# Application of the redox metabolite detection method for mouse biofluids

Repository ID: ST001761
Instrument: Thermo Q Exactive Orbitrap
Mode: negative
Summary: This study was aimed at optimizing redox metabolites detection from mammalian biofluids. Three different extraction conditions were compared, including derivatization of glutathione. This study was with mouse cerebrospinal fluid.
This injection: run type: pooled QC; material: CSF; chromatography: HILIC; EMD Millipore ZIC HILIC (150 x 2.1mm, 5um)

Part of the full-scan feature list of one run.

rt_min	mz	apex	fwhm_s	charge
10.22	394.965	1.9e6	6	1
10.22	91.022	1.1e6	7	-
10.26	111.009	6.1e5	13	-
10.40	94.981	2.6e6	15	-
10.44	105.019	3.3e5	7	-
10.55	94.981	2.6e6	155	-
10.55	91.022	1.1e6	22	-
10.55	89.024	3.8e5	13	1
10.62	394.966	4.7e6	4	1
10.62	306.985	3.0e5	4	1
10.69	129.019	4.6e5	35	-
10.73	394.966	2.2e6	5	1
10.80	143.108	7.1e5	7	-
10.84	228.997	6.0e5	23	1
10.84	89.024	3.8e5	20	-
10.84	157.012	3.5e5	24	-
10.84	179.056	3.1e5	22	1
10.88	135.030	9.6e6	18	1
10.88	207.015	1.9e6	15	1
10.88	423.023	4.9e5	9	1
10.88	437.019	3.2e5	13	1
10.99	394.966	1.6e6	8	1
10.99	91.022	1.2e6	9	-
10.99	143.108	7.4e5	11	-
11.06	394.965	2.0e6	6	1
11.17	91.022	1.2e6	28	-
11.19	394.966	9.1e5	5	-
11.24	143.108	7.3e5	22	-
11.39	394.966	1.8e6	4	1
11.50	121.030	3.3e5	15	-
11.57	88.988	6.4e5	9	-
11.64	135.971	2.9e5	147	-
11.66	394.965	1.4e6	4	1
11.68	143.108	7.2e5	26	-
11.68	288.950	4.1e5	14	-
11.72	91.022	1.2e6	20	-
11.75	96.960	3.2e5	9	-
11.90	96.960	4.8e5	11	-
11.92	394.965	8.3e5	4	1
12.01	394.966	9.4e5	4	-
12.05	91.022	1.1e6	11	-
12.19	197.987	4.5e6	28	1
12.19	115.076	4.1e5	24	-
12.21	394.965	7.3e5	4	1
12.37	89.024	3.3e5	15	-
12.52	115.076	4.2e5	22	-
12.52	89.024	3.2e5	11	-
12.63	172.958	3.7e5	298	-
12.70	89.024	3.6e5	9	-
12.70	198.005	3.2e5	42	1
13.07	94.981	2.1e6	9	-
13.18	394.965	3.5e5	4	1
13.21	94.981	2.0e6	9	-
13.29	394.965	1.3e6	4	1
13.40	94.981	2.0e6	7	-
13.40	89.024	3.5e5	24	-
13.47	91.022	1.3e6	66	-
13.47	121.030	3.6e5	120	-
13.50	143.108	7.5e5	59	-
13.54	394.966	6.1e5	3	-
13.69	197.987	7.8e5	13	-
13.69	394.965	6.5e5	3	1
13.69	89.024	3.4e5	26	-
13.80	91.022	1.2e6	24	-
13.80	156.943	2.8e5	262	-
14.12	115.076	4.4e5	78	-
14.17	143.108	7.8e5	21	-
14.17	89.024	3.4e5	15	-
14.19	91.022	1.2e6	12	-
14.24	394.966	1.3e6	3	1
14.27	197.987	8.1e5	6	1
14.44	143.108	7.7e5	12	-
14.52	89.024	3.3e5	20	-
14.76	410.960	3.7e5	20	1
14.85	143.108	7.8e5	6	-
14.87	89.024	3.0e5	5	1
14.95	91.022	1.3e6	63	-
15.02	94.981	1.9e6	71	-
15.02	143.108	7.4e5	12	-
15.12	115.076	3.9e5	14	-
15.20	143.108	7.5e5	9	-
15.22	115.076	4.5e5	8	-
15.37	115.076	4.1e5	8	-
15.47	143.108	7.8e5	9	-
15.47	89.024	3.2e5	15	-
15.52	156.943	2.8e5	222	-
15.60	91.022	1.3e6	12	-
15.60	89.024	3.1e5	11	-
15.68	143.108	7.5e5	6	-
15.78	89.024	3.2e5	12	1
15.85	115.076	4.2e5	9	-
16.05	91.022	1.3e6	72	-
16.05	89.024	3.3e5	15	-
16.10	394.965	1.4e6	3	1
16.13	121.030	3.5e5	245	-
16.20	94.981	1.8e6	17	-
16.28	89.024	3.5e5	8	-
16.35	143.108	7.5e5	6	-
16.51	94.981	1.7e6	20	-
16.51	115.076	4.5e5	78	-
